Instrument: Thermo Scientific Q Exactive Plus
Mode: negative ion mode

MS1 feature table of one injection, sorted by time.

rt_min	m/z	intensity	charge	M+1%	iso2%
9.23	531.2087	2.6e5	1	30	5
9.23	724.2937	1.7e5	2	69	-
9.23	729.3531	1.1e5	1	43	14
9.24	607.2612	1.0e6	1	30	7
9.24	973.5389	2.5e5	1	53	18
9.24	281.1033	1.5e5	1	13	-
9.24	503.2802	1.3e5	1	32	-
9.24	624.2511	1.3e5	1	28	-
9.24	453.0864	1.2e5	-	-	-
9.26	464.0995	1.1e5	1	29	-
9.26	112.9857	1.1e6	-	-	-
9.26	445.1905	2.4e5	1	24	-
9.26	350.0130	1.1e5	1	15	-
9.27	146.9661	6.6e5	-	-	-
9.27	427.1798	2.1e5	1	24	-
9.27	596.2765	1.9e5	2	55	-
9.27	719.3628	9.0e4	1	34	-
9.28	371.1139	1.4e5	1	21	-
9.29	429.1957	2.1e5	1	23	-
9.29	431.2113	1.5e5	1	27	-
9.29	569.3157	1.0e5	1	34	-
9.29	345.2286	1.6e5	1	19	-
9.30	621.2404	9.5e4	1	30	-
9.31	500.2693	4.1e5	1	30	-
9.32	101.9809	1.2e5	-	-	-
9.33	425.1823	1.4e5	1	21	-
9.34	1015.5937	1.4e5	1	49	17
9.34	673.3081	1.0e5	-	-	-
9.34	433.2083	9.9e4	1	20	-
9.35	508.2423	2.5e5	2	51	-
9.35	971.5243	1.2e5	1	59	-
9.35	602.3008	1.1e5	1	31	-
9.37	605.2819	3.0e5	1	32	7
9.37	526.2486	1.7e5	1	33	-
9.38	514.2848	3.8e5	1	31	3
9.38	255.0667	1.4e5	1	18	-
9.39	285.0408	1.4e5	1	19	-
9.40	651.2872	9.9e5	1	32	8
9.40	146.9661	6.1e5	-	-	-
9.40	575.2349	2.4e5	1	28	7
9.40	544.2591	1.4e5	1	30	-
9.40	668.2778	1.0e5	1	33	-
9.41	815.4160	1.3e5	1	38	13
9.42	1147.5415	1.2e5	1	66	24
9.42	596.2582	1.1e5	2	66	-
9.43	674.3219	3.2e5	1	35	-
9.45	287.0565	4.3e5	1	17	-
9.45	445.1905	1.9e5	1	21	-
9.45	1059.6218	1.5e5	1	54	18
9.45	310.1202	9.1e4	1	20	-
9.45	431.0987	2.7e5	1	24	5
9.45	351.2180	1.1e5	1	22	-
9.47	541.2660	5.2e5	1	28	6
9.47	433.2082	1.3e5	1	21	-
9.47	665.2663	1.1e5	1	33	-
9.47	283.0615	4.6e5	1	18	-
9.47	439.0343	2.8e5	1	21	-
9.47	528.2642	1.9e5	1	29	-
9.48	525.2710	2.2e5	1	29	-
9.50	652.2987	3.8e5	1	41	8
9.50	259.5807	1.1e5	-	-	-
9.50	674.2809	9.9e4	1	32	-
9.50	657.2908	9.6e4	1	28	-
9.51	201.1134	4.4e5	1	10	-
9.51	530.2796	3.5e5	1	31	5
9.51	649.3078	3.3e5	1	35	8
9.51	427.1792	2.1e5	1	24	-
9.51	611.2853	1.9e5	1	43	10
9.51	503.2501	1.6e5	1	25	-
9.54	512.2689	5.6e5	1	29	-
9.54	315.1275	5.0e5	2	33	-
9.54	712.3025	1.3e5	1	31	-
9.55	695.3131	1.2e6	1	33	9
9.55	744.3247	3.5e5	1	40	14
9.55	214.8802	2.5e5	-	-	-
9.55	352.0862	1.8e5	1	21	-
9.55	1103.6278	1.5e5	1	52	19
9.55	650.2837	1.1e5	-	-	-
9.56	316.1352	7.3e5	1	7	-
9.56	101.0244	2.5e5	-	-	-
9.56	619.2606	2.4e5	1	35	8
9.56	456.2064	1.7e5	1	26	-
9.56	643.3703	1.2e5	1	37	15
9.56	761.3368	1.2e5	1	36	-
9.57	526.2484	1.6e5	1	31	-
9.58	464.2768	1.7e5	1	27	-
9.59	539.2502	1.8e5	1	31	-
9.60	514.2849	9.8e4	1	32	-
9.60	146.9660	6.4e5	-	-	-
9.60	316.6369	2.3e5	-	-	-
9.60	530.2797	2.2e5	-	-	-
9.61	331.0462	2.9e5	1	17	-
9.61	709.2927	9.4e4	1	37	-
9.62	327.6521	3.8e5	2	42	-
9.63	364.0312	5.8e5	1	16	-
9.63	432.2427	1.8e5	1	25	-
9.63	386.0519	1.8e5	1	18	-
9.63	772.4348	1.5e5	1	46	-
9.63	603.0782	1.4e5	1	38	-
9.63	289.1560	1.3e5	1	19	-
